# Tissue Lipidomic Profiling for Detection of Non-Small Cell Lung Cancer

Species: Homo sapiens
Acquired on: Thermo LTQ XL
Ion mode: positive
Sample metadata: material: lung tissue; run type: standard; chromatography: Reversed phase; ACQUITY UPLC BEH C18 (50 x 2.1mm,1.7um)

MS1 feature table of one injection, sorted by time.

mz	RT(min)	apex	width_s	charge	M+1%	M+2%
409.3385	6.57	1.1e5	69	-	-	-
161.0821	6.57	1.1e5	63	-	-	-
166.0863	6.57	9.0e4	17	-	-	-
295.2267	6.57	9.0e4	30	-	-	-
495.3315	6.61	1.3e5	86	-	-	-
382.3312	6.61	1.1e5	15	-	-	-
694.6171	6.61	8.8e4	21	-	-	-
429.3405	6.64	9.4e4	47	-	-	-
144.1747	6.68	1.0e5	92	-	-	-
110.0604	6.71	1.3e5	36	-	-	-
130.0864	6.71	1.2e5	66	-	-	-
156.1383	6.71	1.1e5	23	-	-	-
195.1591	6.71	8.4e4	13	-	-	-
733.6447	6.75	4.8e5	158	-	-	-
109.0764	6.75	1.7e5	15	-	-	-
435.3638	6.75	1.5e5	32	-	-	-
346.3316	6.75	1.3e5	195	-	-	-
443.0352	6.75	1.3e5	89	-	-	-
155.0702	6.75	1.3e5	63	-	-	-
727.4649	6.75	1.3e5	13	-	-	-
652.5707	6.75	1.3e5	101	-	-	-
383.3307	6.75	1.2e5	26	-	-	-
173.0920	6.75	1.2e5	42	-	-	-
406.2934	6.75	1.2e5	34	-	-	-
750.6230	6.75	1.2e5	28	-	-	-
213.1596	6.75	9.9e4	49	-	-	-
142.0499	6.75	9.9e4	32	-	-	-
759.5942	6.75	9.5e4	19	-	-	-
350.2304	6.75	9.5e4	36	-	-	-
426.3212	6.75	7.3e4	21	-	-	-
355.0692	6.79	3.4e5	11	-	-	-
113.0600	6.79	1.5e5	86	-	-	-
559.5174	6.79	1.5e5	49	-	-	-
411.1055	6.79	1.4e5	32	-	-	-
331.3400	6.79	1.3e5	97	-	-	-
352.2458	6.79	1.3e5	32	-	-	-
150.0913	6.79	1.2e5	43	-	-	-
135.0553	6.79	1.2e5	28	-	-	-
283.2824	6.79	1.1e5	58	-	-	-
153.1022	6.79	1.0e5	55	-	-	-
152.0818	6.79	9.0e4	13	-	-	-
449.0579	6.82	1.4e5	120	-	-	-
223.1176	6.82	1.3e5	253	-	-	-
350.3263	6.82	1.3e5	68	-	-	-
185.0234	6.82	1.3e5	40	-	-	-
396.2592	6.82	1.2e5	26	-	-	-
129.1023	6.82	1.2e5	73	-	-	-
256.2270	6.82	1.0e5	15	-	-	-
365.0816	6.86	1.1e5	25	-	-	-
259.1345	6.86	9.1e4	23	-	-	-
745.6419	6.89	2.3e5	85	-	-	-
570.4577	6.89	1.2e5	13	-	-	-
276.1958	6.89	1.1e5	21	-	-	-
834.2188	6.93	2.2e5	9	1	66	-
345.0792	6.93	1.5e5	60	-	-	-
526.4317	6.93	1.1e5	21	-	-	-
531.4983	6.96	1.8e5	21	2	82	-
380.3370	6.96	1.4e5	25	-	-	-
242.2841	6.96	1.0e5	75	-	-	-
371.3151	6.96	9.4e4	27	-	-	-
172.1695	7.04	1.3e5	32	-	-	-
389.1231	7.04	1.1e5	36	-	-	-
614.8870	7.07	1.9e5	61	-	-	-
151.0866	7.07	1.1e5	27	-	-	-
177.1022	7.11	1.6e5	255	-	-	-
209.0963	7.11	1.4e5	32	-	-	-
156.1384	7.11	8.5e4	11	-	-	-
220.1695	7.14	1.4e5	29	-	-	-
121.1271	7.14	9.0e4	21	-	-	-
707.4906	7.18	4.8e5	18	-	-	-
556.5301	7.18	4.7e5	12	-	-	-
327.0780	7.18	3.3e5	10	-	-	-
867.5142	7.18	2.8e5	8	1	52	-
751.5566	7.18	1.5e5	21	-	-	-
200.1644	7.18	1.0e5	12	-	-	-
424.2818	7.18	1.0e5	15	-	-	-
797.6324	7.18	9.4e4	70	-	-	-
441.2975	7.18	8.5e4	19	-	-	-
684.6501	7.21	2.7e5	8	-	-	-
289.2736	7.21	1.6e5	294	-	-	-
523.6008	7.21	1.3e5	40	-	-	-
231.0838	7.25	1.3e5	29	-	-	-
152.0818	7.25	1.1e5	12	-	-	-
123.0806	7.25	9.6e4	14	-	-	-
764.5739	7.28	3.5e5	26	-	-	-
724.6633	7.28	2.7e5	57	-	-	-
550.6285	7.28	1.7e5	27	-	-	-
722.6480	7.31	4.1e5	149	-	-	-
712.6079	7.31	4.1e5	136	-	-	-
122.2215	7.31	3.3e5	11	-	-	-
734.6480	7.31	3.0e5	140	-	-	-
594.5816	7.31	2.2e5	8	-	-	-
780.6340	7.34	3.6e5	113	-	-	-
1082.0389	7.34	2.8e5	10	-	-	-
184.0638	7.34	2.8e5	611	-	-	-
690.4579	7.34	2.6e5	10	-	-	-
279.2316	7.34	2.0e5	18	-	-	-
180.0866	7.34	1.7e5	98	-	-	-
129.1023	7.34	1.4e5	98	-	-	-
744.5575	7.37	3.4e5	15	-	-	-
172.1524	7.37	2.4e5	19	-	-	-
560.8660	7.37	2.4e5	13	-	-	-
1107.0023	7.37	2.2e5	8	-	-	-
765.5772	7.37	2.1e5	22	-	-	-
167.1066	7.37	2.0e5	72	-	-	-
158.0964	7.37	1.9e5	502	-	-	-
186.1851	7.37	1.7e5	43	-	-	-
279.0933	7.37	1.7e5	216	-	-	-
236.1675	7.37	1.6e5	51	-	-	-
170.0662	7.37	1.6e5	216	-	-	-
185.0233	7.37	1.6e5	108	-	-	-
229.1797	7.37	1.5e5	19	-	-	-
611.6078	7.40	4.7e5	11	-	-	-
583.5789	7.40	4.0e5	10	-	-	-
252.2683	7.40	3.8e5	10	-	-	-
140.1230	7.40	3.7e5	13	-	-	-
665.5824	7.40	3.2e5	17	-	-	-
659.4068	7.40	3.1e5	106	-	-	-
256.2632	7.40	3.0e5	19	-	-	-
134.8785	7.40	2.9e5	8	-	-	-
424.3631	7.40	2.8e5	13	-	-	-
622.4697	7.40	2.5e5	11	-	-	-
130.3759	7.40	2.4e5	8	-	-	-
544.5274	7.40	2.2e5	11	-	-	-
771.6169	7.40	2.2e5	19	-	-	-
750.5588	7.40	2.1e5	34	-	-	-
149.0710	7.40	2.1e5	53	-	-	-
174.1277	7.40	2.0e5	123	-	-	-
100.0762	7.40	1.8e5	106	-	-	-
162.0705	7.40	1.8e5	95	-	-	-
814.6029	7.40	1.7e5	64	-	-	-
723.6598	7.44	4.3e5	145	-	-	-
598.5755	7.44	3.4e5	17	-	-	-
298.2738	7.44	3.1e5	18	-	-	-
168.1019	7.44	2.1e5	23	-	-	-
762.6194	7.44	2.0e5	95	-	-	-
273.1671	7.44	1.8e5	141	-	-	-
136.0757	7.44	1.7e5	240	-	-	-
289.2737	7.47	1.5e5	350	-	-	-
104.8697	7.47	1.2e5	11	-	-	-
592.8739	7.50	1.7e5	91	-	-	-
332.3313	7.50	1.5e5	69	-	-	-
556.4426	7.50	1.2e5	69	-	-	-
227.1834	7.50	1.1e5	56	-	-	-
304.0242	7.50	1.1e5	12	-	-	-
774.2521	7.53	3.4e5	23	1	73	66
208.0393	7.53	1.6e5	346	-	-	-
337.3295	7.53	1.3e5	137	-	-	-
146.0924	7.53	1.2e5	63	-	-	-
246.1013	7.57	1.3e5	8	-	-	-
251.2004	7.57	9.3e4	16	-	-	-
722.5053	7.60	3.3e5	39	1	59	-
702.4122	7.60	3.2e5	37	-	-	-
284.2279	7.60	1.4e5	103	-	-	-
317.1959	7.60	1.2e5	25	-	-	-
152.0819	7.60	1.1e5	20	-	-	-
361.3658	7.60	8.7e4	21	-	-	-
357.0078	7.60	7.9e4	10	-	-	-
687.4414	7.63	3.0e5	42	-	-	-
594.5820	7.63	2.3e5	14	-	-	-
1028.5548	7.63	1.9e5	40	-	-	-
149.0822	7.63	1.7e5	254	-	-	-
209.0965	7.63	1.1e5	51	-	-	-
314.2689	7.63	9.4e4	10	-	-	-
1069.7782	7.67	2.2e5	42	-	-	-
726.4620	7.67	1.6e5	34	-	-	-
548.8477	7.67	1.3e5	12	-	-	-
380.3372	7.67	1.3e5	31	-	-	-
186.1853	7.70	1.2e5	28	-	-	-
435.3640	7.70	1.2e5	23	-	-	-
322.3186	7.70	9.9e4	34	-	-	-
452.4826	7.74	4.3e5	11	-	-	-
614.8874	7.74	1.8e5	65	-	-	-
745.6421	7.74	1.7e5	52	-	-	-
473.2652	7.74	1.3e5	29	-	-	-
127.0391	7.74	1.1e5	38	-	-	-
797.6328	7.74	1.1e5	25	-	-	-
146.0812	7.74	1.1e5	32	-	-	-
267.0952	7.74	9.7e4	11	-	-	-
1027.5512	7.77	3.4e5	44	-	-	-
173.0921	7.77	1.3e5	40	-	-	-
183.0917	7.77	1.1e5	51	-	-	-
1029.5567	7.81	1.0e5	15	-	-	-
173.0795	7.81	8.7e4	34	-	-	-
156.1384	7.81	8.4e4	11	-	-	-
1068.7750	7.84	3.4e5	42	-	-	-
113.0601	7.84	1.6e5	305	-	-	-
703.4135	7.84	1.3e5	38	-	-	-
453.1675	7.84	1.0e5	17	-	-	-
406.3012	7.84	1.0e5	49	-	-	-
828.6193	7.84	9.9e4	21	-	-	-
322.2953	7.84	9.8e4	21	-	-	-
144.1747	7.84	9.6e4	13	-	-	-
761.6096	7.88	3.6e5	108	-	-	-
151.0353	7.88	1.2e5	179	-	-	-
758.5903	7.88	1.0e5	25	-	-	-
127.0867	7.91	1.1e5	62	-	-	-
239.0889	7.91	8.8e4	19	-	-	-
183.1017	7.91	7.6e4	21	-	-	-
559.5175	7.95	2.8e5	19	1	53	-
